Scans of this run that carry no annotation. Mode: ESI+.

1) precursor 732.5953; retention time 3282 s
big peaks, over 30%: 184.136	608.531	609.575 | mid-size peaks, 5 to 30%: 311.353	401.259	587.537	675.400 | small peaks, up to 5%: 635.623

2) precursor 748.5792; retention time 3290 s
big peaks, over 30%: 625.679 | mid-size peaks, 5 to 30%: 184.125 | small peaks, up to 5%: 484.450	687.626

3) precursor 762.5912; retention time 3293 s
big peaks, over 30%: 183.973 | mid-size peaks, 5 to 30%: 184.995	185.962	378.256	385.259

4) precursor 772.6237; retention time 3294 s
big peaks, over 30%: 184.001 | mid-size peaks, 5 to 30%: 185.155	713.813	729.688 | small peaks, up to 5%: 532.586

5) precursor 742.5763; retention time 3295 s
big peaks, over 30%: 184.022	601.475 | mid-size peaks, 5 to 30%: 321.212	353.203	377.360	457.120	459.259	461.668	502.477	503.460	514.474	600.724	618.559	644.643	652.964	681.619	683.649	698.481	725.377

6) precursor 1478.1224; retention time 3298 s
big peaks, over 30%: 692.555	718.617	760.575 | mid-size peaks, 5 to 30%: 732.649	774.573	786.656	943.633	1419.221 | small peaks, up to 5%: 706.685	734.720

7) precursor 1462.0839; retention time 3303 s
big peaks, over 30%: 577.614	603.679	604.640	718.587	719.667	744.683	745.593 | mid-size peaks, 5 to 30%: 578.521	692.732	703.720	731.118	732.037	732.781	733.703	746.641	758.785	760.790	770.672	830.025	902.760	927.693	928.777	943.697	1403.926 | small peaks, up to 5%: 602.860	693.908	707.595	914.110	1402.818

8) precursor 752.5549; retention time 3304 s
big peaks, over 30%: 626.547	627.659	628.704	720.823 | mid-size peaks, 5 to 30%: 355.224	365.439	522.439	654.374	696.625	707.732	723.303

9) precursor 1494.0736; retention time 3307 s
big peaks, over 30%: 733.661	734.641	760.630	761.657 | mid-size peaks, 5 to 30%: 706.759	707.783	708.675	732.664	735.668	748.708	749.782	762.670	774.625	775.699	786.692	787.770	788.688	945.806	1435.131	1436.206 | small peaks, up to 5%: 747.961	943.764

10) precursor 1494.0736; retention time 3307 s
big peaks, over 30%: 706.707	707.712	732.663	733.659	734.643	760.640	761.676 | mid-size peaks, 5 to 30%: 603.588	744.645	746.745	747.682	748.798	750.781	762.595	774.677	775.691	786.644	787.737	788.681	800.892	801.729	917.692	943.785	944.748	1434.288	1435.243 | small peaks, up to 5%: 708.717	720.677

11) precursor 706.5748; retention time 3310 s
big peaks, over 30%: 184.059	561.653 | mid-size peaks, 5 to 30%: 355.353	482.484	565.420	583.525	608.649	620.735

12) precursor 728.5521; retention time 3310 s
big peaks, over 30%: 363.290	364.293	365.295	669.482 | mid-size peaks, 5 to 30%: 95.086	146.982	184.073	267.288	337.276	338.278	339.287	366.269	523.510	587.540	728.556 | small peaks, up to 5%: 109.101	266.284

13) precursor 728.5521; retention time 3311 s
big peaks, over 30%: 390.105	669.812	670.587 | mid-size peaks, 5 to 30%: 314.953	329.207	391.412	447.129	474.831	523.605	545.809	587.478	615.795	707.708

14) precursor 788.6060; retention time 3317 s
big peaks, over 30%: 184.102	185.111 | mid-size peaks, 5 to 30%: 186.126

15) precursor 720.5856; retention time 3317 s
big peaks, over 30%: 184.036	184.877	574.688	720.589 | mid-size peaks, 5 to 30%: 278.064	288.349	463.317	509.830	570.331	602.199	662.565	709.331

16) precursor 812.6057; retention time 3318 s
big peaks, over 30%: 184.090	632.739	650.731 | mid-size peaks, 5 to 30%: 185.034	186.060	208.005	464.345	528.271	529.208	625.789	630.711	631.653	633.957	649.973	714.642	753.572	794.802 | small peaks, up to 5%: 315.054	671.401	689.664

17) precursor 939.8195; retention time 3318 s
big peaks, over 30%: 258.127	356.104	357.108 | mid-size peaks, 5 to 30%: 184.073	259.131

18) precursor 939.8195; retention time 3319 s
big peaks, over 30%: 258.198	356.180	357.066	799.742 | mid-size peaks, 5 to 30%: 260.185	277.247	357.946	457.276	513.295	543.376	598.775	655.440 | small peaks, up to 5%: 778.708	884.895

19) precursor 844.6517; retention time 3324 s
big peaks, over 30%: 184.073	659.696	703.612	784.650	785.547	826.708 | mid-size peaks, 5 to 30%: 264.329	389.316	390.362	456.266	458.363	468.488	478.476	490.330	493.536	501.351	526.577	581.800	602.355	695.550	732.347	746.691	786.187	799.097	809.505 | small peaks, up to 5%: 176.144

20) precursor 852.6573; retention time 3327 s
big peaks, over 30%: 184.073 | mid-size peaks, 5 to 30%: 229.143	283.263	311.294	667.466	669.460	754.567

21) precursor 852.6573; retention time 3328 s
big peaks, over 30%: 511.212	512.263	565.304	566.335	570.480	668.758	669.598	754.585	793.561 | mid-size peaks, 5 to 30%: 184.048	320.162	361.262	435.760	490.349	491.437	505.948	514.392	542.502	548.296	551.519	568.330	569.415	587.329	609.242	613.710	667.839	670.613	702.250	729.544	792.880	794.596	795.370	820.760	824.812	836.684	843.803

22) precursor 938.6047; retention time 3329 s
big peaks, over 30%: 356.059 | mid-size peaks, 5 to 30%: 258.157	357.196 | small peaks, up to 5%: 922.480

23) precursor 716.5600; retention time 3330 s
big peaks, over 30%: 716.558 | mid-size peaks, 5 to 30%: 184.121	349.145	376.131	428.349	526.292	539.717	560.173	619.374	627.607	657.390	683.632	704.302 | small peaks, up to 5%: 195.035	229.916	295.118	375.254	377.177	378.413

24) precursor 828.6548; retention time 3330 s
big peaks, over 30%: 184.005	769.561	810.587 | mid-size peaks, 5 to 30%: 221.276	224.105	325.371	489.425	507.052	527.212	543.241	546.117	552.584	561.271	572.345	588.468	606.696	643.918	645.727	666.838	677.481	687.462	688.396	706.589	731.730	762.816	772.621	781.540	799.091 | small peaks, up to 5%: 610.375	741.170	770.980	773.395

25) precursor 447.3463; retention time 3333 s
big peaks, over 30%: 141.115	289.163 | mid-size peaks, 5 to 30%: 85.096	288.061	307.212	429.420

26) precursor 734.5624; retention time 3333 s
big peaks, over 30%: 184.026	292.335 | mid-size peaks, 5 to 30%: 185.036	467.363	549.212	588.642	715.873 | small peaks, up to 5%: 297.316	313.095

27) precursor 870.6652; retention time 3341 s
big peaks, over 30%: 294.116	467.380	491.820	502.304	503.200	554.625	558.258	584.539	586.287	686.549	687.656	747.565	760.246	772.649	782.485	783.581	804.364	812.565	852.822	853.935 | mid-size peaks, 5 to 30%: 184.054	196.136	247.015	313.373	424.380	553.832	612.324	688.428	716.640	730.309

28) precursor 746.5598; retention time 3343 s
big peaks, over 30%: 184.013	604.576	605.620 | mid-size peaks, 5 to 30%: 185.011	603.612 | small peaks, up to 5%: 703.602

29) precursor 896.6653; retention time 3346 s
big peaks, over 30%: 294.057	336.248	836.451	837.682 | mid-size peaks, 5 to 30%: 184.145	207.958	225.175	306.105	492.475	493.598	502.597	506.351	510.325	531.117	567.222	587.710	599.873	602.945	605.643	613.354	616.769	626.352	638.117	642.532	689.709	690.367	691.124	696.875	714.542	770.792	785.970	809.821	848.637	868.755	878.645	879.835

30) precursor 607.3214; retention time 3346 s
big peaks, over 30%: 279.114	280.118	607.321 | mid-size peaks, 5 to 30%: 223.052	224.055	241.062	242.066	281.120	297.124	298.128	299.131	336.180	344.089	362.100	495.196	551.259 | small peaks, up to 5%: 147.117	225.054	335.177	337.184	343.085	345.092	361.095	363.102	400.152	401.155	418.161	438.132	439.136	494.194

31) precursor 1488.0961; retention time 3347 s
big peaks, over 30%: 603.624	718.688	744.570	770.642 | mid-size peaks, 5 to 30%: 692.575	719.780	732.662	756.670	758.760	768.783	769.616	782.758	784.739	795.784	796.693	901.738	953.849 | small peaks, up to 5%: 730.537	745.370	771.698	1429.243

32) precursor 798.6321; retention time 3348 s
big peaks, over 30%: 184.061	739.597	755.553 | mid-size peaks, 5 to 30%: 185.048	615.635	667.406	742.668 | small peaks, up to 5%: 618.920	716.955	738.837

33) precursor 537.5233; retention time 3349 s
big peaks, over 30%: 282.279	299.305 | mid-size peaks, 5 to 30%: 281.295	537.526

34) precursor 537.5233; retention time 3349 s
big peaks, over 30%: 281.254 | mid-size peaks, 5 to 30%: 123.160	141.126	155.168	169.182	221.017	239.151	282.326	299.161	481.394	519.547

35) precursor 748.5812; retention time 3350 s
big peaks, over 30%: 184.035	748.580 | mid-size peaks, 5 to 30%: 184.967	280.296	386.281	625.489	626.242	650.565	705.582	712.712

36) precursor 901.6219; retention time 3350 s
big peaks, over 30%: 901.622 | mid-size peaks, 5 to 30%: 739.570	740.573 | small peaks, up to 5%: 184.073	264.268

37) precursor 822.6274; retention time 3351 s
big peaks, over 30%: 183.972	639.472	763.572 | mid-size peaks, 5 to 30%: 184.951	186.021	681.624 | small peaks, up to 5%: 724.648

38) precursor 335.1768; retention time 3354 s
big peaks, over 30%: 243.199	271.176	279.158	283.219 | mid-size peaks, 5 to 30%: 213.216	223.136	261.093	281.349	291.183

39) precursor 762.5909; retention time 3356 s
big peaks, over 30%: 184.026 | mid-size peaks, 5 to 30%: 185.041	186.026

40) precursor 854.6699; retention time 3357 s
big peaks, over 30%: 184.117	186.223	669.504	671.425	794.907	795.655	812.609	833.455	835.771 | mid-size peaks, 5 to 30%: 485.064	487.239	489.349	490.137	825.482	836.605	837.279	852.376

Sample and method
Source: Homo sapiens
MS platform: LTQ Orbitrap Velos
Sample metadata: method: lipidomics LC-MS/MS, positive mode, C18 column, LTQ Orbitrap Velos; material: cultured lung cells, lipid extract; time: 0 h; strain: Calu-3; extract: MPLEx chloroform/methanol, organic phase (lipids); treatment: mock infection
Dataset: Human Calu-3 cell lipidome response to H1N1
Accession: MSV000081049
